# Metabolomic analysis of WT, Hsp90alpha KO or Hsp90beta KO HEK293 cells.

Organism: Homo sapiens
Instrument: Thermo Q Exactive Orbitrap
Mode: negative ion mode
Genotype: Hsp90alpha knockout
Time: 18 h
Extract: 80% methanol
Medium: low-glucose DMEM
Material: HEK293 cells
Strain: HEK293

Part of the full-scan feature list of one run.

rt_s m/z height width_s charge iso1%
470 98.531 1.3e5 14 - -
470 493.980 1.0e5 9 - -
470 126.998 1.0e5 10 - -
470 149.993 9.9e4 20 - -
470 80.830 8.6e4 6 - -
470 75.980 8.4e4 9 - -
470 457.731 7.7e4 11 - -
470 300.112 6.9e4 13 - -
470 241.031 3.9e4 15 - -
470 395.057 3.7e4 10 - -
470 171.319 3.4e4 6 - -
472 94.972 1.4e5 272 - -
472 190.052 1.2e5 16 - -
472 157.012 7.3e4 10 - -
472 148.047 4.0e4 6 - -
472 154.360 3.8e4 9 - -
472 231.023 3.5e4 9 - -
473 247.013 4.1e5 27 - -
473 116.929 3.9e5 19 - -
473 89.002 2.9e5 11 - -
473 261.046 1.2e5 18 - -
473 208.677 1.1e5 8 - -
473 316.062 1.0e5 5 - -
473 204.004 8.4e4 10 - -
473 161.288 7.5e4 5 - -
473 168.692 7.5e4 5 - -
473 313.039 7.3e4 8 - -
473 217.011 6.9e4 18 - -
473 258.183 6.7e4 10 - -
473 345.015 3.5e4 24 - -
474 149.056 4.0e5 6 - -
474 253.030 1.7e5 24 - -
474 208.679 1.1e5 8 - -
474 219.639 1.0e5 9 - -
474 162.023 8.7e4 15 - -
474 208.689 7.7e4 13 - -
474 198.528 7.0e4 6 - -
474 411.019 3.7e4 20 - -
475 231.036 1.4e5 25 - -
475 228.049 1.2e5 10 - -
475 178.973 6.9e4 40 - -
475 365.031 5.7e4 16 - -
475 220.022 5.0e4 15 - -
477 208.683 1.6e5 19 - -
477 226.083 6.7e4 12 - -
477 229.083 6.4e4 6 - -
477 256.041 6.1e4 7 - -
477 204.970 5.9e4 10 - -
478 117.019 3.3e5 72 - -
478 129.019 2.3e5 41 - -
478 356.064 1.1e5 9 - -
478 263.012 7.6e4 35 - -
478 70.437 7.2e4 7 - -
478 186.992 7.0e4 25 - -
478 74.758 5.8e4 5 - -
478 153.769 5.6e4 6 - -
478 211.020 4.7e4 23 - -
478 125.332 3.5e4 5 - -
479 116.067 2.2e5 11 - -
479 122.025 1.6e5 29 - -
479 107.053 8.3e4 115 - -
479 132.027 7.1e4 11 - -
479 107.800 6.5e4 7 - -
479 163.004 4.9e4 9 - -
479 132.982 4.5e4 10 - -
480 228.085 1.7e5 11 - -
480 258.083 9.7e4 13 - -
480 304.071 8.1e4 9 - -
480 194.956 5.3e4 15 - -
480 139.040 4.3e4 18 - -
480 340.086 3.7e4 11 - -
481 274.061 2.1e5 16 - -
481 305.023 1.2e5 30 - -
481 255.132 9.8e4 8 - -
481 280.078 9.0e4 12 - -
481 193.009 4.5e4 24 - -
481 174.077 4.4e4 21 - -
481 132.030 4.3e4 11 - -
481 190.998 4.2e4 6 - -
481 141.092 3.9e4 19 - -
483 92.038 3.0e5 10 - -
483 436.051 8.4e4 10 - -
483 129.030 7.3e4 33 - -
483 231.095 6.6e4 10 - -
483 239.129 6.2e4 21 - -
483 130.059 5.6e4 9 - -
483 235.039 5.5e4 12 - -
483 194.988 4.4e4 8 - -
483 412.006 4.3e4 10 - -
484 117.069 1.7e5 13 - -
484 114.050 1.0e5 8 - -
484 168.078 7.9e4 13 - -
484 134.028 5.0e4 7 - -
484 199.134 4.3e4 10 - -
484 147.315 3.8e4 6 - -
484 302.055 3.6e4 10 - -
485 338.071 9.1e4 12 - -
485 311.110 8.1e4 10 - -
485 253.117 7.7e4 10 - -
485 409.090 7.1e4 8 - -
